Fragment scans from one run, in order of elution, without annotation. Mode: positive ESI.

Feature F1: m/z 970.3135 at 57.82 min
strong (>30%): 341.0848 356.1387 358.1042 373.0512 429.2219 430.2074 431.0842 431.9842 447.1790 448.1749 808.7496 893.0665 907.3623 952.0773
medium (5-30%): 281.1136 282.7029 285.3485 330.3074 344.1976 355.0335 357.1520 360.6728 372.3417 374.9496 416.9928 433.2195 505.1307 521.1683 522.1744 613.2167 639.4587 653.7979 657.1761 856.9189 891.6624 906.6124

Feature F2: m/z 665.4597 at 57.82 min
strong (>30%): 496.2697 497.2726 553.3357
medium (5-30%): 440.2061 441.2095 495.2671 552.3321 609.3978
weak (<5%): 184.0734 384.1421 439.2045 551.3271 608.3943

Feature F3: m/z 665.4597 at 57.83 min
strong (>30%): 609.4442
medium (5-30%): 552.4059 553.3850 608.5217
weak (<5%): 607.6113 610.5707

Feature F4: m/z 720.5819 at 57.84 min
strong (>30%): 184.0072
medium (5-30%): 184.9914 186.0282 579.5013
weak (<5%): 478.4370 479.4586 480.3772 481.4331 482.4251 551.5613 577.6157 675.6619 702.5607 703.7463

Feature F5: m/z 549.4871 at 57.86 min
strong (>30%): 264.2113 265.2315 313.2144 530.5377 531.5369
medium (5-30%): 219.1617 237.1645 239.1748 282.2077 283.2938 284.2960 518.5297 519.5546
weak (<5%): 121.0943 123.0281 135.0527 137.0823 149.1184 211.1248 221.1832 247.1944 248.2042 252.2763 253.2656 257.1396 266.1651 285.3393 293.1960 311.2313 313.8342 460.9527 475.5175 493.4823 532.4487

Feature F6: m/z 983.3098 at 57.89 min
strong (>30%): 947.9309 965.0442 965.8293
medium (5-30%): 267.0103 279.1731 283.0416 314.2026 341.1462 355.2371 380.2023 406.2781 415.3821 429.1163 430.3444 474.0977 505.3839 565.5394 576.6169 580.1768 656.4779 695.5417 699.5344 700.2103 737.6205 774.3124 804.3097 814.9027 853.4080 867.5674 895.9698 911.6744 920.2205 922.8208 923.6995 939.9156 949.5820

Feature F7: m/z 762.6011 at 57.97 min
strong (>30%): 184.0037 663.4951
medium (5-30%): 184.9634 185.9634
weak (<5%): 378.2945 607.4162 621.5272 717.7544 719.5000 744.6361 762.6031

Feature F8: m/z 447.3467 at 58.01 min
strong (>30%): 141.0504 289.0731 307.1666
medium (5-30%): 85.1144 99.0985 148.9842
weak (<5%): 289.9697 429.4557 431.1104

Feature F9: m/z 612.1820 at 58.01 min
strong (>30%): 355.0703 356.0711 357.0680
medium (5-30%): 149.0450 221.0847 222.0852 223.0813 239.0952 281.0513 283.0490 285.0100 287.0070 299.0621 300.0628 301.0594 402.9836 417.0352
weak (<5%): 150.0436 151.0419 167.0557 240.0957 241.0916 266.9993 282.0522 284.2680 286.0100 344.9763 346.9749 375.0789 400.9834 401.9861 415.0378 416.0380 419.9945 420.9942 491.0547

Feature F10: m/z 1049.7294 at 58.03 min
strong (>30%): 550.3169 768.0443 1004.6835
medium (5-30%): 494.3062 499.2982 768.6661 836.5609 948.6304 986.0312 986.7406 1031.7112
weak (<5%): 365.2492 421.4903 439.5131 498.4923 540.3448 551.2780 630.2501 642.4346 730.5929 766.5380 786.3801 842.9178 892.6704 903.7841 905.6188 930.6992 951.1182 959.1571 984.8193 988.1708 989.6350 991.5664 1003.2793 1005.7717 1032.5984

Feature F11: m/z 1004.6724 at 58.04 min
strong (>30%): 786.5446 948.7457
medium (5-30%): 219.1060 325.2495 365.3034 384.2030 466.3089 494.3851 512.3869 550.3530 568.3699 602.3834 618.3400 674.4849 696.4390 730.5209 752.6301 808.5851 834.7346 836.5394 892.6296 920.7716 986.9429
weak (<5%): 438.2661 439.3364 456.3482 590.2867 640.4099 646.4631 656.2370 778.6505 780.5933 820.7002 864.6084 902.7578 946.7162

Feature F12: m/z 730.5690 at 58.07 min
strong (>30%): 589.5961
medium (5-30%): 339.2727 340.2898 364.2293 365.2571 366.2947 390.2613 391.2800 392.2758 393.2864 394.2893 712.6096
weak (<5%): 184.0044 337.2102 338.2225 341.2757 367.2960 590.3099

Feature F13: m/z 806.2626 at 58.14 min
strong (>30%): 237.0795
medium (5-30%): 184.0734 238.0800 239.0760 311.0986
weak (<5%): 163.0607 223.0637 312.0995 313.0956

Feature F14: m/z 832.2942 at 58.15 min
strong (>30%): 146.9819 184.0733 649.5156
medium (5-30%): 237.0795 355.0700 627.5339 648.5669 773.5021
weak (<5%): 109.1005 113.0385 124.9152 143.9986 149.0451 153.1498 181.2275 185.0761 243.0834 273.3051 281.0501 285.0082 299.0618 326.3188 335.9876 341.3051 359.0255 489.2437 547.5474 571.5376 676.2343 724.4833

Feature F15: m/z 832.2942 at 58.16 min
strong (>30%): 773.5845
medium (5-30%): 355.0895 649.5936 755.3032 772.6838
weak (<5%): 184.0390 281.0872 647.6417 690.6459 691.6406 709.7028 771.6281 774.5153 789.5085 813.8821 814.5980

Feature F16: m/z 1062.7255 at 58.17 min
strong (>30%): 403.2990 467.2305 558.3635 576.7283 603.4527 624.6624 627.8477 662.7073 738.4639 756.5186 757.8702 776.7410 811.8811 874.7714 885.9861 891.9955 968.1484 1001.3942 1018.0409 1018.9684 1044.2549 1044.8623
medium (5-30%): 253.0072 295.0490 498.3349 512.4314 529.2788 645.0289 689.5613 747.1073 760.6052 767.8164 812.8065 939.9432 1026.1361 1035.3560

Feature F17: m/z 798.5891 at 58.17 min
strong (>30%): 184.0733
medium (5-30%): 120.9663 164.0083 167.9798 185.0770 186.0777 307.3003 487.2225 657.5169 755.4988
weak (<5%): 95.0859 97.0654 104.1071 109.1017 121.1016 124.9998 145.9981 146.9819 176.9920 185.9912 414.2725 445.2692 593.5428 635.5428 657.6134 675.5322 754.4790

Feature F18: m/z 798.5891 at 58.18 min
strong (>30%): 657.6212
medium (5-30%): 184.0267 655.6965 656.6517 658.3195 755.5493
weak (<5%): 185.0321 414.4009 505.2457 675.5625 738.5947 739.5648 780.6869

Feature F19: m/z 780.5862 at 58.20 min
strong (>30%): 639.6406
medium (5-30%): 388.3205 389.3295 390.2988 391.3114 392.3250 393.3102 394.2960 721.5756 762.6370
weak (<5%): 387.2946 418.3333 419.3342 420.3576 597.5216 611.6196 638.8730 640.5337 761.6278

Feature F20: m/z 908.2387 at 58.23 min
strong (>30%): 285.0098 299.0620 355.0700 359.0288
medium (5-30%): 149.0449 223.0635 225.0433 266.9988 281.0515 341.0182 429.0890
weak (<5%): 167.0556 184.0722 209.0117 221.0858 268.9774 297.0825 305.9800 324.9893 344.9773 371.1010 373.0833 415.0375 833.0554

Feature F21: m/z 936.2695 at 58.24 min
strong (>30%): 267.0827 281.1431 341.1412 355.1356 371.1053 429.1519 445.1905 519.1993 917.6663 918.5599
medium (5-30%): 223.1190 311.7552 325.0140 415.0430 467.2542 475.1232 492.1484 503.2333 521.2020 541.2772 639.2430 642.7742 644.8732 652.6958 656.3010 728.9445 772.8718 796.5856 813.0310 833.7145 834.7874 854.9032 875.7365 876.6361 877.9143 892.9609

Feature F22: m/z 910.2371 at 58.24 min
strong (>30%): 149.0450 225.0434 281.0517 285.0098 286.0106 287.0075 299.0618 341.0184 355.0701 357.0678 359.0288
medium (5-30%): 167.0542 184.0730 223.0639 224.0648 226.0423 227.0233 227.0377 266.9999 268.9812 282.0513 283.0129 283.0487 288.1939 300.0631 301.0598 342.0136 343.0173 356.0700 360.0303 361.0262 696.4690 740.8187
weak (<5%): 303.7265 310.2629 510.1486

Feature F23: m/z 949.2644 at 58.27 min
strong (>30%): 320.1888 321.3267 689.7607 727.0441 735.5092 741.6737 742.6432 789.5653 813.9741 837.5175 889.7582 891.4609 913.8103 931.4547 932.1809
medium (5-30%): 223.2541 353.2654 394.3441 401.4422 500.5698 503.2347 515.3137 553.4988 589.7919 624.1833 662.8821 704.7034 787.7373 807.7665 809.7410 822.1141 823.9805 849.8765 886.9252 892.3470 932.8296

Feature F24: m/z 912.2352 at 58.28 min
strong (>30%): 285.0089 287.0066 299.0621 301.0590 355.0694 356.0711 357.0674 358.0694 359.0339 361.0266
medium (5-30%): 149.0451 186.9321 215.0815 223.0632 225.0508 249.9237 281.0515 282.0542 283.0486 284.0509 286.0110 288.0085 297.6847 341.0154 342.0187 343.0161 360.0295 362.0240 421.3508 746.8208 767.6675 891.7383

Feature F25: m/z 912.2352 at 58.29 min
strong (>30%): 281.0604 282.0210 282.9778 341.0237 342.0610 343.0739 355.1282 356.1109 357.0148 371.1143 372.0554 373.1187 431.1309 445.1707 446.2529 447.1123 448.1235 449.1280 521.1594
medium (5-30%): 267.0762 268.0327 269.0301 283.9851 344.0204 358.0264 359.0985 374.1439 375.1875 429.1094 430.2018 432.0290 433.0779 505.1041 507.1889 522.1798 523.1274

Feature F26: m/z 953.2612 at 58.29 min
strong (>30%): 591.0990 769.9053 770.7992 834.6791 894.0527 895.0011 908.8969 934.8162 935.9114 936.9178
medium (5-30%): 323.3355 341.0804 348.3209 355.3166 372.1024 415.1348 476.1041 504.4459 540.6295 549.1793 562.2198 649.5518 740.9746 753.5078 783.6880 790.9714 791.6664 809.9181 815.8164 858.1326 866.1346 877.7207 890.2124 891.7557 911.7444 916.5774

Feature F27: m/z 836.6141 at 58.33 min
strong (>30%): 183.9850 651.5704 776.5864 777.5757
medium (5-30%): 652.5622 653.6216 775.5724 778.6094
weak (<5%): 341.2919 447.1839 462.3981 524.4869 552.4230 650.7369 695.6565 713.5902 738.7539 748.6337 749.6724 754.5408 773.8383 791.7479 792.6534 793.5767 817.9346 818.6360

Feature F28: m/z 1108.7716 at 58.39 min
strong (>30%): 604.7321 1090.8853
medium (5-30%): 622.6016 796.7964 946.9062 1089.7231 1091.7502
weak (<5%): 290.2691 333.1343 453.4258 474.3519 498.4069 534.4274 586.7551 633.7120 707.7845 756.6180 784.9213 791.1125 795.8512 825.9423 844.2660 850.8033 855.8511 897.9598 927.1405 928.9736 937.0414 945.2885 973.5792 1014.7150 1028.0510 1045.4000 1047.9836 1048.8794 1050.4524

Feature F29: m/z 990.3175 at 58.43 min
strong (>30%): 421.2209 476.1460 491.2006 631.5247 700.8612 772.5498 817.8199 882.7832 909.8223 931.3805 972.8640 973.6807
medium (5-30%): 311.3565 316.0961 325.3445 415.1586 571.5884 626.0424 639.5177 691.3912 741.7158 773.6572 779.6177 800.0054 810.0173 816.1205 841.8346 844.7789 853.0284 857.6018 885.5142 889.4452 891.9037 905.2629 913.4851 974.5961

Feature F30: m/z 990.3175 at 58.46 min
strong (>30%): 495.5591 577.4600 604.5092 634.7692 647.3986 696.9026 743.5750 772.4410 784.8956 796.4988 808.5782 809.1989 815.8677 816.6974 830.6490 853.8005 854.4429 880.9469 908.8776 915.8452 926.8960 927.8262 929.8209 930.5623 932.6484 933.6355 945.8042 955.1340 971.7832 972.8058 973.7596
medium (5-30%): 318.3701 700.5370 720.2035 727.2214 962.7750

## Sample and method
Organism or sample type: Mus musculus
MS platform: LTQ Orbitrap Velos Pro
Time: 7 days
Method: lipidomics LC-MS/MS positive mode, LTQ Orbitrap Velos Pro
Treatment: mock inoculation (PBS)
Material: lung
Data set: Mouse lung lipidomics response to a wild type infectious clone of H7N9 Influenza virus and mutants
